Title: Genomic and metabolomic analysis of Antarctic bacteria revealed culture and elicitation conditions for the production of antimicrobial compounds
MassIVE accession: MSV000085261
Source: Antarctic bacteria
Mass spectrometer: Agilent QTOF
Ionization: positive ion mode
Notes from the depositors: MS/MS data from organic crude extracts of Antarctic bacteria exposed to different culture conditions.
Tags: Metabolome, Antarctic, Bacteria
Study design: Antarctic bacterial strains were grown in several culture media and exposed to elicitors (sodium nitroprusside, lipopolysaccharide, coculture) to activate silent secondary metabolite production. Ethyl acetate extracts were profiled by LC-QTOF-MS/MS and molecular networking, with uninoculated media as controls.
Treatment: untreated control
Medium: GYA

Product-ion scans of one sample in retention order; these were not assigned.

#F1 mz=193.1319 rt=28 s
strong (>30%): 135.0756
medium (5-30%): 66.0193 109.0629 110.0405 133.0673 136.0824 137.0299 138.0636 139.1067 150.0786 154.0668 166.9357 175.0699 177.1175

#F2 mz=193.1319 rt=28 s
strong (>30%): 135.0765
medium (5-30%): 56.0383 70.0513 80.0376 91.0398 95.0489 96.0555 107.0449 120.0560 121.0602 133.0624 136.0807 149.0893
weak (<5%): 109.0598

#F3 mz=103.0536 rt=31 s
strong (>30%): 77.0258
medium (5-30%): 51.0117 78.0300
weak (<5%): 52.0053 79.0392

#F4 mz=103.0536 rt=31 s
strong (>30%): 51.0112 77.0264
medium (5-30%): 52.0173 79.0299
weak (<5%): 53.0268 63.0157 78.0284

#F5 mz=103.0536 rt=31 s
strong (>30%): 51.0111
medium (5-30%): 50.0025 52.0049 52.0150 63.0123 73.9984 75.0100 77.0283
weak (<5%): 58.0532 79.0303

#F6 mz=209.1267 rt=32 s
strong (>30%): 163.1117 191.1032
medium (5-30%): 84.0312 91.0409 96.0642 136.0573 149.0719 151.0585 153.0574 166.0349 166.0686 181.1111 193.1082 195.0934

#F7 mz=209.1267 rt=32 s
strong (>30%): 163.1072 191.1022
medium (5-30%): 55.0456 84.0476 85.0277 93.0277 96.0679 103.0356 113.0956 126.0827 137.0903 163.0737 192.0785 192.1065

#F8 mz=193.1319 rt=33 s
strong (>30%): 135.0753
medium (5-30%): 55.0043 56.0384 80.0375 95.0456 96.0527 107.0429 109.0617 120.0554 121.0604 133.0600 136.0799
weak (<5%): 53.0268 149.0896

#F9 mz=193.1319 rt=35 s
strong (>30%): 97.9123 117.0210 124.0516 133.0553 135.0768 136.0815 138.0840 148.0669 152.0892 166.0735 177.1186 178.0194
medium (5-30%): 176.0867 177.0837

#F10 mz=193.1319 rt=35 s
strong (>30%): 56.0375 135.0770
medium (5-30%): 53.0264 82.0532 84.0663 94.0502 96.0574 106.0506 118.9404 120.0522 122.0716 133.0614 133.1171 137.0610

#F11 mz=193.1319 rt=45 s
strong (>30%): 135.0760 136.0834
medium (5-30%): 82.0501 86.0778 125.0544 135.0283 135.0448 137.0785 148.0623 149.0033 149.9580 176.1082 177.0832 177.1228

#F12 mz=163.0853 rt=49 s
strong (>30%): 53.0213 80.0308
medium (5-30%): 56.0313 68.0305 78.0148 94.0427 108.0229 108.0592 117.0339 119.0399 120.0492 133.0509 135.0735 148.0407

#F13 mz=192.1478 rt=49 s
strong (>30%): 70.0458 135.0695
medium (5-30%): 53.0208 65.0219 80.0296 93.0345 95.0404 96.0466 96.0569 98.0388 122.0602 136.0738 145.0552 147.0699

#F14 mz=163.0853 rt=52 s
strong (>30%): 53.0237 118.0427 122.0645 123.0719 135.0708 136.0802 147.0709
medium (5-30%): 65.0206 95.0485 96.0240 108.0292 121.0563 133.0518 146.0542

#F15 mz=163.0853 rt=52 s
strong (>30%): 53.0244 55.0390 65.0229 68.0323 77.0244 95.0397 121.0556
medium (5-30%): 51.9246 67.0377 78.0206 106.0326 109.0576 119.0386 122.0634

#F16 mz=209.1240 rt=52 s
strong (>30%): 135.0675 136.0871 139.0771 152.0389 167.9484 179.0926 192.0798
medium (5-30%): 113.0261 114.0698 153.0770 163.1016 194.0611

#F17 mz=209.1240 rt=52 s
strong (>30%): 96.9386 124.0605 126.0725 134.0739 136.0750 136.0924 137.0856 138.1077 141.0822 150.0492 152.0596 154.0326 170.0915 181.0770

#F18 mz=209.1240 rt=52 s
strong (>30%): 71.9373 79.0347 82.0468 84.0632 96.0448 120.0648 130.0403 135.0685 149.0899 186.0549 197.0771
medium (5-30%): 97.0426 120.8633 151.0990

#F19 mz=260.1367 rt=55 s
strong (>30%): 70.0509 242.1072
medium (5-30%): 63.9896 107.0322 115.0331 121.0436 141.0843 155.0607 163.0022 226.0734 227.0853 230.1065 231.1091 243.1169

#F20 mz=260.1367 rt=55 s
strong (>30%): 227.0868 242.1098
medium (5-30%): 70.0515 107.0314 136.0584 155.0627 226.0752 230.1091 243.1122 245.1144
weak (<5%): 91.0376 128.0446 138.0408 242.0780

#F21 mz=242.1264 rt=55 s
strong (>30%): 53.9477 123.0736 127.0120 130.0460 136.0555 147.0269 148.0553 162.0410 169.0531 171.0926 182.1183 183.0620 226.1015 227.0863

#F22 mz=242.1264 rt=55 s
strong (>30%): 227.0878
medium (5-30%): 62.9757 86.0431 117.0372 121.0499 155.0534 158.0392 161.0653 184.0697 209.0874 217.0753 226.0769 228.0336 232.0941

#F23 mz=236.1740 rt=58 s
strong (>30%): 110.0531 133.0742 148.0570 150.0447 159.0717 177.1195 179.0530
medium (5-30%): 68.9353 72.0281 163.0734 181.0569 194.1409 201.0859 219.0858

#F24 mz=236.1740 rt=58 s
strong (>30%): 71.0368 86.0825 111.0623 177.1208 178.1289 194.1522
medium (5-30%): 83.0318 84.0645 109.0579 111.0438 121.0602 128.0911 148.0822 206.1045

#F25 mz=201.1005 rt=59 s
strong (>30%): 66.0185 91.0397 117.0407 130.0499 145.0582 146.0409 146.0652
medium (5-30%): 81.0279 94.0490 104.0388 130.0318 131.0412 156.0471 175.0683

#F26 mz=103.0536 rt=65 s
strong (>30%): 77.0249
medium (5-30%): 78.0277
weak (<5%): 51.0101 77.0561

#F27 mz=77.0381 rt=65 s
strong (>30%): 51.0117
medium (5-30%): 50.0031
weak (<5%): 51.1570 52.0162

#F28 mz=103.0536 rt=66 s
strong (>30%): 51.0112
medium (5-30%): 50.0026 77.0245
weak (<5%): 52.0132 74.0012 75.0073

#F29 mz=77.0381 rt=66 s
strong (>30%): 51.0110
medium (5-30%): 52.0174 53.0262 75.0109

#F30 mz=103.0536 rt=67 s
strong (>30%): 51.0115 77.0251
medium (5-30%): 78.0277
weak (<5%): 52.0142 58.0540 63.0105
